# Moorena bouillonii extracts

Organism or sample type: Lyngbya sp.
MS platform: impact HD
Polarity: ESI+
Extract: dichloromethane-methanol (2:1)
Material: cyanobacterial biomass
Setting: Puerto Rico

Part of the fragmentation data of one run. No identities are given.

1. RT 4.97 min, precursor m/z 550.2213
# peak_mz | norm. int.
432.2379 | 100
434.2357 | 55
396.2599 | 38
514.2438 | 30
433.2418 | 26
516.2413 | 18
478.2654 | 14
435.2385 | 11
398.2580 | 10
397.2635 | 9
515.2468 | 8
436.2339 | 5
355.0609 | 5
479.2696 | 4
480.2638 | 4
223.0477 | 3
299.0512 | 3
517.2440 | 3

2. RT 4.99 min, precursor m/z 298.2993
# peak_mz | norm. int.
298.2994 | 100
228.2166 | 67
229.2200 | 9
102.0621 | 4
88.0448 | 4
158.1319 | 3
116.0805 | 2
144.1149 | 2
172.1489 | 1

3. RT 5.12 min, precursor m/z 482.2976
# peak_mz | norm. int.
400.2917 | 100
364.3137 | 40
402.2896 | 33
401.2952 | 28
365.3172 | 11
482.2979 | 6
446.3194 | 5
403.2918 | 5

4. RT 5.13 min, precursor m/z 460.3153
# peak_mz | norm. int.
400.2915 | 100
364.3132 | 42
428.2871 | 37
402.2893 | 33
401.2948 | 30
392.3090 | 16
162.0907 | 15
430.2851 | 14
422.2219 | 13
429.2905 | 12
365.3170 | 11
144.0785 | 7
102.0626 | 6
408.2439 | 6
460.3145 | 6
403.2935 | 6
380.2107 | 5
393.3133 | 4

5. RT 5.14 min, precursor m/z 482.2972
# peak_mz | norm. int.
400.2917 | 100
364.3133 | 45
402.2895 | 33
401.2950 | 27
365.3167 | 12
482.2981 | 6
446.3190 | 6
403.2924 | 6

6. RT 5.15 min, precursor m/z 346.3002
# peak_mz | norm. int.
105.0416 | 100
346.3011 | 25
122.0694 | 13
106.0452 | 8
242.2374 | 4
95.0547 | 3
103.0258 | 3

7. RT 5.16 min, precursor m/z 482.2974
# peak_mz | norm. int.
400.2913 | 100
364.3133 | 65
402.2895 | 33
401.2950 | 28
365.3164 | 17
446.3189 | 8
403.2926 | 6
482.2972 | 5
366.3198 | 2
447.3238 | 2

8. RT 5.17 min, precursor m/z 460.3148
# peak_mz | norm. int.
400.2911 | 100
364.3132 | 75
428.2871 | 39
402.2892 | 34
392.3092 | 30
401.2950 | 28
365.3161 | 19
162.0905 | 17
430.2847 | 13
429.2908 | 13
393.3122 | 8
102.0623 | 8
408.2421 | 7
144.0779 | 7
460.3141 | 6
403.2918 | 5
386.2743 | 3
130.0608 | 3

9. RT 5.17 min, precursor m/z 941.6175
# peak_mz | norm. int.
482.2972 | 100
446.3196 | 90
400.2920 | 36
484.2950 | 30
483.3010 | 28
447.3230 | 24
364.3138 | 19
402.2898 | 10
401.2948 | 9
485.2979 | 7
365.3166 | 5
448.3275 | 3
403.2909 | 2

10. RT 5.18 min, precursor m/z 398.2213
# peak_mz | norm. int.
362.2432 | 100
398.2213 | 76
363.2459 | 23
169.0349 | 17
182.0439 | 11
364.3135 | 9
126.0116 | 9
364.2433 | 6
304.1989 | 5
168.0264 | 4
170.0413 | 4

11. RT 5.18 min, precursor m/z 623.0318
# peak_mz | norm. int.
623.0312 | 100
540.0038 | 90
477.9848 | 34
558.0139 | 27
393.9646 | 20
475.9893 | 18
455.9823 | 17
413.9713 | 11
415.9661 | 11
331.9444 | 11
541.0073 | 9
351.9521 | 7
550.2554 | 7
535.2668 | 7
289.9320 | 6
457.9782 | 5
581.3106 | 4
269.9242 | 4

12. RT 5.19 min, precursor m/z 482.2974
# peak_mz | norm. int.
364.3132 | 100
400.2915 | 54
365.3167 | 26
402.2892 | 19
401.2946 | 16
446.3192 | 14
447.3227 | 4
403.2919 | 3
482.2965 | 3
366.3194 | 3

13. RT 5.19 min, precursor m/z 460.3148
# peak_mz | norm. int.
364.3133 | 100
400.2914 | 63
392.3093 | 40
365.3164 | 25
428.2869 | 24
402.2892 | 21
401.2946 | 18
162.0909 | 14
393.3130 | 10
430.2850 | 9
102.0623 | 7
429.2904 | 7
144.0784 | 6
460.3139 | 4
403.2919 | 3
366.3208 | 3
408.2433 | 3
424.3362 | 3

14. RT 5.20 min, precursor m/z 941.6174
# peak_mz | norm. int.
446.3195 | 100
482.2977 | 71
447.3232 | 26
364.3133 | 24
484.2950 | 21
400.2909 | 21
483.3007 | 18
402.2900 | 6
365.3173 | 5
401.2946 | 5
485.2976 | 5
448.3265 | 4

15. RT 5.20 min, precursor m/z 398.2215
# peak_mz | norm. int.
362.2430 | 100
398.2214 | 72
363.2459 | 24
364.3140 | 16
169.0346 | 15
182.0442 | 12
126.0116 | 10
364.2417 | 5
304.1992 | 4
168.0279 | 3
170.0410 | 3
365.3177 | 2
111.9938 | 2
340.1765 | 2

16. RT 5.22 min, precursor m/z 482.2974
# peak_mz | norm. int.
364.3132 | 100
400.2913 | 79
402.2892 | 26
365.3165 | 25
401.2947 | 22
446.3196 | 14
403.2925 | 5
482.2966 | 4
447.3232 | 3
366.3191 | 3

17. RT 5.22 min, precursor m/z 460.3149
# peak_mz | norm. int.
364.3133 | 100
400.2913 | 74
392.3096 | 40
428.2867 | 28
402.2894 | 27
365.3169 | 26
401.2943 | 21
162.0910 | 15
430.2853 | 11
393.3134 | 10
429.2910 | 8
102.0625 | 7
144.0783 | 5
460.3145 | 5
408.2425 | 5
403.2924 | 4
366.3190 | 3
424.3354 | 3

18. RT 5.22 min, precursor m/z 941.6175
# peak_mz | norm. int.
446.3195 | 100
482.2972 | 67
447.3231 | 25
364.3136 | 22
484.2951 | 21
400.2916 | 20
483.3002 | 18
402.2899 | 6
401.2949 | 5
365.3170 | 5
485.2983 | 5
448.3263 | 4

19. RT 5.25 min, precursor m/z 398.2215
# peak_mz | norm. int.
398.2209 | 100
362.2426 | 78
364.3123 | 22
363.2460 | 18
169.0341 | 18
182.0438 | 11
126.0116 | 11
168.0269 | 5
304.1982 | 5
364.2427 | 5
340.1776 | 4
170.0410 | 3
365.3171 | 3
113.0013 | 2
183.0469 | 2
210.0773 | 2
111.9938 | 2
196.0610 | 2

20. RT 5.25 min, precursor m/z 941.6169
# peak_mz | norm. int.
446.3195 | 100
482.2971 | 29
447.3228 | 27
364.3133 | 22
484.2944 | 8
483.3008 | 8
365.3168 | 6
448.3258 | 4
400.2908 | 3

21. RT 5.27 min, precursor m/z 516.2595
# peak_mz | norm. int.
434.2537 | 100
436.2516 | 62
398.2757 | 55
435.2573 | 26
400.2731 | 16
399.2790 | 15
437.2538 | 10
516.2584 | 8
480.2811 | 7
438.2500 | 5
401.2760 | 3
482.2796 | 2

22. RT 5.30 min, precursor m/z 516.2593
# peak_mz | norm. int.
434.2538 | 100
436.2513 | 61
398.2759 | 57
435.2566 | 25
400.2740 | 17
399.2790 | 15
437.2545 | 10
516.2594 | 8
480.2810 | 7
438.2511 | 5
401.2764 | 3
482.2800 | 2

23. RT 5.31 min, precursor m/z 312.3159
# peak_mz | norm. int.
312.3153 | 100
242.2330 | 45
256.2495 | 15
243.2355 | 6
102.0623 | 4
88.0447 | 4
158.1314 | 2
257.2530 | 2
116.0803 | 2
172.1504 | 2
130.0962 | 1
71.0519 | 1

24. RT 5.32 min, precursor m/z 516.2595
# peak_mz | norm. int.
434.2537 | 100
436.2510 | 62
398.2756 | 58
435.2569 | 26
400.2743 | 17
399.2796 | 15
437.2546 | 11
516.2582 | 8
480.2802 | 8
438.2494 | 4
401.2770 | 3
482.2784 | 2
481.2845 | 2

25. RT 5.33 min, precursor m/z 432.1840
# peak_mz | norm. int.
396.2059 | 100
432.1836 | 59
398.2041 | 30
397.2086 | 26
169.0346 | 12
126.0113 | 7
182.0439 | 6
360.2273 | 5
338.1609 | 5
399.2063 | 5
398.2756 | 4
168.0265 | 3

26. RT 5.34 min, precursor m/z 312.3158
# peak_mz | norm. int.
312.3157 | 100
256.2501 | 50
242.2334 | 30
257.2531 | 9
243.2367 | 5
102.0627 | 4
88.0445 | 4
116.0802 | 2
158.1315 | 1
310.3012 | 1

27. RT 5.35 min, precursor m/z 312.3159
# peak_mz | norm. int.
312.3159 | 100
256.2498 | 58
242.2332 | 30
257.2526 | 9
88.0452 | 5
102.0626 | 5
243.2370 | 4
158.1323 | 2
116.0806 | 2
144.1153 | 2
74.0266 | 1

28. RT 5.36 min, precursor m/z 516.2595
# peak_mz | norm. int.
434.2540 | 100
398.2757 | 74
436.2521 | 67
435.2578 | 29
400.2744 | 24
399.2783 | 19
480.2818 | 12
437.2547 | 12
516.2601 | 8
438.2481 | 6
362.2965 | 4
401.2805 | 4
481.2838 | 3
482.2791 | 2

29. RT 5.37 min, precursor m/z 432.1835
# peak_mz | norm. int.
396.2054 | 100
432.1837 | 66
398.2029 | 30
397.2090 | 25
169.0345 | 13
360.2273 | 6
126.0120 | 6
182.0439 | 6
399.2050 | 5
338.1616 | 4
168.0270 | 3

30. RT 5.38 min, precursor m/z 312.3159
# peak_mz | norm. int.
312.3159 | 100
256.2498 | 90
257.2531 | 15
242.2340 | 11
102.0621 | 6
88.0448 | 6
116.0793 | 3

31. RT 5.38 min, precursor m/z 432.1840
# peak_mz | norm. int.
396.2059 | 100
432.1835 | 65
398.2029 | 32
397.2089 | 26
169.0344 | 13
126.0117 | 10
182.0433 | 9
399.2071 | 6
360.2289 | 5
168.0275 | 5
338.1611 | 5
170.0413 | 2
111.9939 | 2

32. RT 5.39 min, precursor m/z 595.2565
# peak_mz | norm. int.
505.2209 | 100
595.2551 | 70
506.2232 | 41
551.2637 | 25
552.2668 | 13
507.2272 | 9
477.2237 | 9
577.2816 | 8
567.2603 | 8
593.2742 | 7
549.2860 | 6
254.2334 | 5
578.2787 | 4
550.2841 | 4
523.2639 | 3
568.2614 | 3
533.2549 | 3
478.2350 | 3

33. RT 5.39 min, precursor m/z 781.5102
# peak_mz | norm. int.
781.5090 | 100
707.4357 | 66
708.4396 | 29
567.3118 | 27
495.2891 | 24
763.4996 | 18
413.2100 | 12
709.4398 | 11
568.3180 | 11
637.3932 | 10
554.3046 | 9
764.5022 | 9
666.4279 | 9
301.0786 | 8
381.3054 | 8
385.1744 | 8
695.4323 | 7
623.3741 | 6

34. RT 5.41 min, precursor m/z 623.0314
# peak_mz | norm. int.
623.0312 | 100
540.0043 | 85
477.9854 | 32
558.0159 | 29
393.9643 | 19
475.9898 | 19
455.9841 | 15
415.9667 | 13
413.9708 | 12
331.9436 | 10
541.0088 | 8
351.9509 | 6
457.9792 | 6
289.9311 | 5
478.9842 | 4
269.9233 | 4
353.9472 | 4
125.9657 | 4

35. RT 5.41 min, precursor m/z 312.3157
# peak_mz | norm. int.
256.2498 | 100
312.3159 | 99
257.2529 | 17
88.0448 | 5
102.0620 | 5
116.0794 | 2

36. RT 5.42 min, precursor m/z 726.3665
# peak_mz | norm. int.
634.3174 | 100
618.3231 | 73
708.3570 | 59
635.3201 | 47
619.3271 | 32
709.3575 | 32
662.3113 | 27
663.3159 | 15
636.3270 | 13
473.2316 | 12
515.2458 | 10
710.3635 | 9
620.3300 | 8
503.2406 | 8
254.2347 | 7
561.4489 | 6
493.3862 | 5
311.2451 | 5

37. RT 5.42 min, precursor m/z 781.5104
# peak_mz | norm. int.
781.5098 | 100
707.4354 | 88
708.4382 | 36
567.3127 | 25
381.3048 | 22
495.2898 | 21
763.4984 | 17
301.0773 | 13
679.4016 | 12
709.4436 | 11
554.3050 | 10
764.5045 | 9
385.1763 | 9
568.3198 | 8
413.2102 | 7
382.3067 | 7
637.3912 | 7
373.1040 | 6

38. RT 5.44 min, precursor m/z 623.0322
# peak_mz | norm. int.
623.0314 | 100
540.0043 | 86
477.9853 | 34
558.0142 | 29
475.9889 | 18
393.9633 | 17
455.9830 | 16
415.9674 | 11
413.9711 | 11
331.9444 | 10
541.0065 | 10
351.9507 | 6
289.9318 | 6
457.9774 | 6
291.9271 | 4
287.9356 | 4
290.9178 | 4
353.9468 | 4

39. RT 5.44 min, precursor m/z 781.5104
# peak_mz | norm. int.
781.5084 | 100
707.4351 | 68
381.3037 | 37
708.4393 | 31
567.3139 | 24
495.2898 | 24
679.4045 | 22
763.5002 | 18
764.4991 | 11
382.3080 | 10
680.4055 | 10
554.3032 | 10
568.3162 | 9
609.3581 | 9
301.0791 | 9
637.3937 | 9
457.1978 | 8
385.1776 | 8

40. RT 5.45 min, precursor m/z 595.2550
# peak_mz | norm. int.
505.2202 | 100
595.2535 | 60
506.2257 | 41
551.2629 | 28
552.2708 | 11
593.2776 | 9
254.2335 | 7
507.2155 | 7
567.2567 | 6
400.2923 | 5
477.2225 | 5
105.0413 | 4
210.1310 | 4
568.2592 | 4
592.4114 | 4
593.3954 | 3
479.2033 | 3
268.2522 | 3

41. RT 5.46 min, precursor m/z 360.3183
# peak_mz | norm. int.
105.0415 | 100
360.3173 | 32
122.0701 | 19
106.0450 | 8
256.2502 | 6
103.0260 | 3

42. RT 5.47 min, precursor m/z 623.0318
# peak_mz | norm. int.
623.0323 | 100
540.0046 | 79
477.9855 | 29
558.0146 | 26
475.9904 | 16
455.9830 | 16
393.9642 | 16
415.9668 | 10
413.9720 | 9
331.9438 | 9
541.0071 | 9
351.9507 | 6
289.9315 | 5
457.9809 | 4
353.9467 | 4
269.9239 | 3

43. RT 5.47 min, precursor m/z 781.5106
# peak_mz | norm. int.
781.5114 | 100
707.4357 | 78
679.4044 | 63
381.3038 | 51
708.4385 | 29
680.4083 | 27
495.2903 | 25
763.4972 | 19
567.3124 | 17
382.3076 | 17
622.2771 | 11
709.4404 | 10
554.3042 | 9
764.5040 | 7
301.0788 | 7
496.2961 | 7
779.5158 | 6
623.2811 | 6

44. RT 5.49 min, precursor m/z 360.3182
# peak_mz | norm. int.
105.0415 | 100
360.3181 | 26
122.0703 | 17
106.0450 | 8
256.2500 | 5
103.0253 | 4

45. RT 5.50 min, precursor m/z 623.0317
# peak_mz | norm. int.
623.0321 | 100
540.0042 | 84
477.9855 | 31
558.0154 | 27
475.9907 | 18
393.9640 | 15
455.9831 | 15
541.0069 | 10
415.9669 | 10
413.9704 | 9
331.9449 | 9
351.9505 | 6
289.9305 | 5
457.9810 | 5
333.9414 | 4

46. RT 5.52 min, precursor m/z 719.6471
# peak_mz | norm. int.
360.3180 | 100
361.3217 | 27
122.0701 | 12
105.0415 | 5
362.3245 | 3

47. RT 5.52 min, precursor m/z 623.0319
# peak_mz | norm. int.
623.0314 | 100
540.0036 | 78
477.9847 | 30
558.0151 | 26
475.9900 | 16
393.9641 | 15
455.9822 | 14
415.9670 | 11
413.9716 | 10
331.9444 | 9
541.0061 | 8
351.9512 | 6
289.9302 | 5
457.9770 | 5
329.9488 | 3
353.9463 | 3

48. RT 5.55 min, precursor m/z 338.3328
# peak_mz | norm. int.
338.3312 | 100
88.0808 | 19
170.1334 | 16
184.1492 | 15
198.1665 | 15
282.2675 | 12
226.2027 | 12
212.1826 | 11
156.1154 | 10
240.2195 | 10
97.0707 | 8
149.1097 | 8
268.2516 | 8
111.0887 | 7
71.0520 | 6
114.0640 | 6
213.1862 | 6
142.1006 | 6

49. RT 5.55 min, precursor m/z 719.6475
# peak_mz | norm. int.
360.3180 | 100
361.3215 | 28
122.0698 | 11
105.0419 | 5
362.3240 | 3

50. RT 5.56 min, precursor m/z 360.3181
# peak_mz | norm. int.
105.0415 | 100
360.3179 | 31
122.0703 | 18
106.0450 | 8
256.2501 | 6
103.0257 | 3

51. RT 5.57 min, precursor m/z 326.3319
# peak_mz | norm. int.
326.3321 | 100
256.2496 | 56
257.2536 | 10
102.0622 | 3
88.0448 | 3

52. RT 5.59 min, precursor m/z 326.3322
# peak_mz | norm. int.
326.3321 | 100
256.2500 | 57
257.2532 | 9
88.0448 | 3
102.0626 | 3
158.1326 | 2
116.0800 | 1

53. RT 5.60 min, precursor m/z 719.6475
# peak_mz | norm. int.
360.3184 | 100
361.3228 | 22
122.0706 | 15
659.2903 | 5
105.0413 | 5
362.3252 | 5
443.0995 | 4
686.4333 | 3
687.4323 | 3
716.4675 | 3
425.0893 | 3
717.4718 | 3
382.3025 | 2

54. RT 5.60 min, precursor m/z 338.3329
# peak_mz | norm. int.
338.3334 | 100
88.0810 | 32
170.1328 | 27
198.1676 | 23
184.1501 | 23
156.1163 | 22
98.0307 | 15
268.2511 | 15
282.2677 | 14
256.2482 | 13
142.0991 | 13
212.1816 | 12
296.2827 | 11
125.0695 | 11
114.0630 | 10
240.2205 | 10
71.0531 | 10
116.0436 | 10

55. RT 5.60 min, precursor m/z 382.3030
# peak_mz | norm. int.
144.0782 | 100
105.0409 | 41
126.0117 | 26
70.0316 | 16
145.0801 | 11
326.3311 | 10
122.0708 | 9
95.0554 | 7
380.2542 | 4
81.0373 | 4
133.0791 | 4
127.0130 | 4
67.0183 | 3
149.1084 | 3
147.0911 | 3
135.0948 | 3
128.0077 | 3
159.0955 | 3

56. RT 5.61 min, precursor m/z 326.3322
# peak_mz | norm. int.
326.3321 | 100
256.2498 | 58
257.2533 | 9
88.0449 | 3
102.0622 | 3
158.1317 | 2
116.0801 | 1

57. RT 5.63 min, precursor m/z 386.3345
# peak_mz | norm. int.
105.0416 | 100
386.3340 | 35
122.0705 | 22
106.0449 | 10
326.3320 | 9
148.0520 | 5
103.0253 | 3
204.1230 | 3
83.0545 | 3
190.1022 | 2
97.0716 | 2
135.0917 | 2
121.0745 | 2

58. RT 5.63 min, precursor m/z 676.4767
# peak_mz | norm. int.
390.2551 | 100
348.3150 | 76
346.2630 | 46
391.2581 | 26
349.3184 | 20
406.3247 | 17
676.4769 | 16
347.2660 | 12
372.2459 | 12
673.5875 | 11
574.3684 | 10
307.1051 | 9
559.2714 | 9
290.2348 | 9
309.1930 | 8
619.2886 | 7
235.1156 | 4
602.4076 | 4

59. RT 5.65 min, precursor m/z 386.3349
# peak_mz | norm. int.
105.0413 | 100
386.3341 | 33
122.0702 | 22
106.0453 | 11
326.3329 | 10
148.0524 | 6
103.0254 | 3
190.1043 | 3
97.0715 | 2
256.2509 | 2
135.0918 | 2
204.1211 | 2
81.0375 | 2

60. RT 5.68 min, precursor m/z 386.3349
# peak_mz | norm. int.
105.0415 | 100
386.3350 | 32
122.0706 | 18
326.3326 | 8
106.0454 | 7
148.0524 | 4
204.1193 | 3
103.0260 | 3
218.1360 | 2
190.1034 | 2

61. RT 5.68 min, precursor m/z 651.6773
# peak_mz | norm. int.
326.3326 | 100
559.2692 | 43
633.3076 | 31
327.3358 | 24
560.2726 | 17
634.3112 | 14
587.2649 | 9
573.2861 | 5
561.2784 | 5
635.3073 | 4
588.2692 | 4
549.2830 | 3
649.2999 | 3
605.2768 | 3
328.3394 | 2
579.2942 | 2
503.2393 | 2
576.2700 | 2

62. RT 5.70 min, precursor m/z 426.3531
# peak_mz | norm. int.
366.3290 | 100
394.3250 | 33
367.3327 | 26
395.3293 | 10
162.0903 | 8
102.0624 | 6
144.0781 | 4
374.2798 | 4
352.3131 | 3
109.0733 | 3
426.3528 | 3
368.3366 | 3
135.0920 | 2

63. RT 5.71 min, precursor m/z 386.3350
# peak_mz | norm. int.
105.0414 | 100
386.3349 | 30
122.0702 | 20
326.3324 | 11
106.0456 | 8
148.0527 | 4
103.0257 | 4
327.3347 | 4
218.1385 | 3
190.1024 | 2
204.1194 | 2
83.0536 | 2

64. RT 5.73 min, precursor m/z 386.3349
# peak_mz | norm. int.
105.0414 | 100
386.3362 | 24
122.0706 | 17
326.3310 | 9
366.3676 | 7
135.0928 | 5
106.0441 | 4
225.0281 | 4
95.0575 | 3
327.3364 | 3
205.1768 | 3
190.1034 | 3
97.0727 | 2
109.0777 | 2
79.0228 | 2
352.3481 | 2
299.0486 | 2
339.1923 | 2

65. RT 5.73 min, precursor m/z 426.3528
# peak_mz | norm. int.
366.3288 | 100
394.3248 | 37
367.3322 | 29
395.3286 | 11
162.0902 | 8
144.0781 | 5
426.3529 | 4
352.3151 | 4
102.0626 | 4
135.0927 | 4
368.3343 | 4
109.0737 | 3
374.2806 | 2
163.1264 | 2
121.0761 | 2

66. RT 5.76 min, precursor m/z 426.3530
# peak_mz | norm. int.
366.3294 | 100
394.3253 | 35
367.3325 | 28
395.3296 | 9
162.0904 | 8
390.2757 | 7
102.0616 | 5
380.3833 | 5
368.3348 | 4
374.2799 | 4
144.0789 | 4
426.3552 | 4
352.3148 | 4
135.0928 | 4
95.0549 | 3
121.0747 | 3
109.0742 | 3
175.1292 | 3

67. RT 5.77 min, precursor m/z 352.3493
# peak_mz | norm. int.
352.3486 | 100
88.0812 | 15
170.1329 | 14
156.1162 | 13
184.1489 | 12
212.1835 | 8
198.1677 | 8
282.2666 | 7
142.0988 | 6
83.0536 | 5
240.2172 | 5
226.2018 | 5
97.0720 | 5
71.0520 | 5
114.0637 | 4
95.0562 | 4
135.0929 | 4
254.2337 | 3

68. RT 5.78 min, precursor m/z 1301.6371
# peak_mz | norm. int.
651.3183 | 100
652.3215 | 43
633.3074 | 35
634.3108 | 14
653.3245 | 10
559.2699 | 6
635.3137 | 3
560.2729 | 2
673.2997 | 2

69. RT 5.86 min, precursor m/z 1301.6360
# peak_mz | norm. int.
651.3186 | 100
652.3224 | 43
633.3070 | 41
634.3123 | 17
673.3013 | 10
559.2708 | 10
653.3248 | 9
635.3134 | 5
674.3028 | 5
560.2751 | 3

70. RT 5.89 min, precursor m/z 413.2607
# peak_mz | norm. int.
413.2606 | 100
301.1297 | 83
188.9964 | 27
302.1342 | 15
105.0417 | 14
173.1120 | 8
159.0953 | 7
395.3593 | 7
170.9827 | 6
95.0567 | 6
133.0768 | 6
174.1294 | 5
161.1103 | 5
147.0935 | 5
411.3393 | 5
109.0738 | 5
81.0385 | 4
271.1961 | 4

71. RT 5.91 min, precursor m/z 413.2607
# peak_mz | norm. int.
413.2606 | 100
301.1294 | 55
188.9971 | 22
105.0411 | 15
302.1349 | 10
170.9826 | 6
308.2863 | 6
174.1273 | 5
320.2846 | 5
159.0957 | 4
384.3556 | 3
124.0473 | 3
190.0011 | 3
175.1307 | 3
177.1083 | 3
161.1103 | 3
109.0716 | 2
188.1241 | 2

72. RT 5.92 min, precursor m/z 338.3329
# peak_mz | norm. int.
270.2661 | 100
338.3326 | 11
271.2685 | 10
135.0930 | 9
97.0712 | 9
83.0541 | 8
95.0558 | 8
107.0576 | 8
121.0752 | 8
149.1096 | 7
100.0468 | 6
97.0360 | 6
111.0534 | 6
163.1265 | 5
111.0896 | 5
69.0359 | 5
303.2953 | 5
102.0622 | 4

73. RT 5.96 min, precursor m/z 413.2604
# peak_mz | norm. int.
105.0416 | 100
413.2601 | 75
301.1299 | 54
308.2836 | 40
188.9964 | 24
320.2849 | 19
124.0489 | 18
384.3551 | 15
170.9837 | 12
302.1348 | 11
159.0943 | 9
309.2881 | 9
188.1242 | 7
174.1280 | 7
109.0737 | 5
292.2905 | 5
161.1115 | 5
171.0966 | 4

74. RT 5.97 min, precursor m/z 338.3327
# peak_mz | norm. int.
270.2662 | 100
97.0715 | 12
338.3338 | 8
83.0537 | 8
135.0921 | 8
100.0457 | 7
121.0753 | 7
303.2933 | 6
271.2710 | 6
107.0570 | 6
88.0447 | 5
97.0347 | 5
102.0629 | 5
149.1088 | 5
95.0560 | 5
111.0899 | 5
109.0726 | 4
321.3055 | 4
